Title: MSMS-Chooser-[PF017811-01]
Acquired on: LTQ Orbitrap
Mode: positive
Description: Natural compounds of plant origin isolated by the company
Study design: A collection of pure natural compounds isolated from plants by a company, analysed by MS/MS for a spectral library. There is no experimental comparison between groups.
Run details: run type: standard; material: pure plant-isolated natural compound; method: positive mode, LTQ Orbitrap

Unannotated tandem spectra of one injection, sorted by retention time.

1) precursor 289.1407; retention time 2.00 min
[90.9768,14]
[95.9461,6]
[184.8976,7]
[274.1158,19]
[289.1400,100]

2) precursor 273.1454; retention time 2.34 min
[61.0111,20]
[62.0189,12]
[72.9373,10]
[84.9598,10]
[90.9478,14]
[92.0101,13]
[105.9167,16]
[117.9168,14]
[118.9246,32]
[133.9479,20]
[135.9272,16]
[136.9350,12]
[151.9588,25]
[153.9377,15]
[194.9891,16]
[195.9482,100]
[213.9583,41]
[273.1454,82]

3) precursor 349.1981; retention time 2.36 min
[67.9686,6]
[79.8924,7]
[84.9600,7]
[210.9503,17]
[214.0974,8]
[228.9603,13]
[317.1020,7]
[349.1981,100]

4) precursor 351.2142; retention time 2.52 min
[66.0070,6]
[75.0117,7]
[84.9602,12]
[85.1021,6]
[92.0110,8]
[154.0313,8]
[193.2186,8]
[273.9245,15]
[308.7805,7]
[351.2141,100]

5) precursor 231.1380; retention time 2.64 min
[74.9314,9]
[101.0033,100]
[105.9532,7]
[170.9561,14]
[171.1165,6]
[231.1380,15]

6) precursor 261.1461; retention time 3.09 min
[138.9408,6]
[154.9469,7]
[192.9621,38]
[193.9697,19]
[219.9868,6]
[237.9082,7]
[237.9590,24]
[261.1460,100]

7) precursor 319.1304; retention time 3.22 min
[84.9601,56]
[92.0043,4]
[162.9735,56]
[180.9842,100]
[198.9946,11]
[220.8647,4]
[220.8923,4]
[240.9873,41]

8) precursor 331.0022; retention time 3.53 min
[98.9842,100]
[174.9925,5]
[176.9893,10]
[179.1331,3]
[184.0157,4]
[207.0293,3]
[245.0713,4]
[252.9969,6]
[282.8017,3]
[289.0435,3]

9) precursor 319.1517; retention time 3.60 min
[84.9600,34]
[162.9735,33]
[180.9839,51]
[184.9021,3]
[198.9939,5]
[231.9435,3]
[240.9873,22]
[271.0078,3]
[303.9919,3]
[315.7096,3]
[319.1514,100]

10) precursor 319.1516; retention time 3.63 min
[84.9600,57]
[162.9734,46]
[180.9837,73]
[198.9939,8]
[240.9871,30]
[319.1513,100]

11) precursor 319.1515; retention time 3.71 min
[61.9160,4]
[84.0373,5]
[84.9600,71]
[102.9701,7]
[127.1460,5]
[162.9731,65]
[180.9837,100]
[188.0034,5]
[198.9942,18]
[240.9868,42]
[278.8705,7]
[297.6808,6]
[319.1508,92]

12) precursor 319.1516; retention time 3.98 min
[84.9599,49]
[102.0338,5]
[148.8515,6]
[149.9860,6]
[162.9735,58]
[180.9840,100]
[198.9937,12]
[240.9874,35]
[299.7574,7]
[319.1525,42]

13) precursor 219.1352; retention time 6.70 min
[61.0111,10]
[72.9375,4]
[79.0215,8]
[89.9400,5]
[90.9477,8]
[133.9588,20]
[134.9558,100]
[150.9509,68]
[151.9696,4]
[152.9664,49]
[168.9612,25]
[175.9832,4]
[177.9489,3]
[178.9454,39]
[192.9620,7]
[195.9586,9]
[196.9561,58]
[219.1350,6]

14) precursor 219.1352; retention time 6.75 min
[61.0112,10]
[72.9375,7]
[79.0216,11]
[89.9398,4]
[90.9477,6]
[118.9248,4]
[120.9407,4]
[133.9590,19]
[134.9559,100]
[150.9508,84]
[152.9664,54]
[168.9612,28]
[175.9812,4]
[177.9489,4]
[178.9456,49]
[192.9616,8]
[195.9591,11]
[196.9562,79]

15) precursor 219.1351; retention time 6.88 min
[61.0114,12]
[72.9375,6]
[79.0218,9]
[89.9403,6]
[90.9478,8]
[118.9247,5]
[133.9594,22]
[134.9558,100]
[150.9510,77]
[152.9664,50]
[168.9614,28]
[178.1084,7]
[178.9457,47]
[192.9614,6]
[195.9596,8]
[196.9561,66]
[202.1077,6]
[219.1354,15]

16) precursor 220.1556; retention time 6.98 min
[61.0113,12]
[72.9376,6]
[79.0216,10]
[89.9401,7]
[90.9478,5]
[111.0914,5]
[112.8907,3]
[118.9427,5]
[134.9559,100]
[137.0823,7]
[137.0930,3]
[150.9509,64]
[152.9665,53]
[168.9612,19]
[178.9459,35]
[179.0928,6]
[192.9614,5]
[196.9563,55]

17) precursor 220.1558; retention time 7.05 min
[56.9960,4]
[61.0113,11]
[70.9578,4]
[79.0218,8]
[89.9399,8]
[90.9478,6]
[134.9560,100]
[137.0824,13]
[150.9511,64]
[152.9670,52]
[162.1631,5]
[168.9615,16]
[177.1131,5]
[178.9454,41]
[179.0925,9]
[192.9620,16]
[196.9564,55]
[220.1552,15]

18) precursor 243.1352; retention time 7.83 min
[120.0556,9]
[161.0819,81]
[179.0924,13]
[181.1307,6]
[202.1085,100]
[220.1196,37]
[243.1351,21]

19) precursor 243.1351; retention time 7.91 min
[52.0212,4]
[85.0777,4]
[120.0558,10]
[121.0633,5]
[122.0707,5]
[161.0821,100]
[179.0929,12]
[184.1189,5]
[202.1085,82]
[220.1190,34]
[243.1350,19]
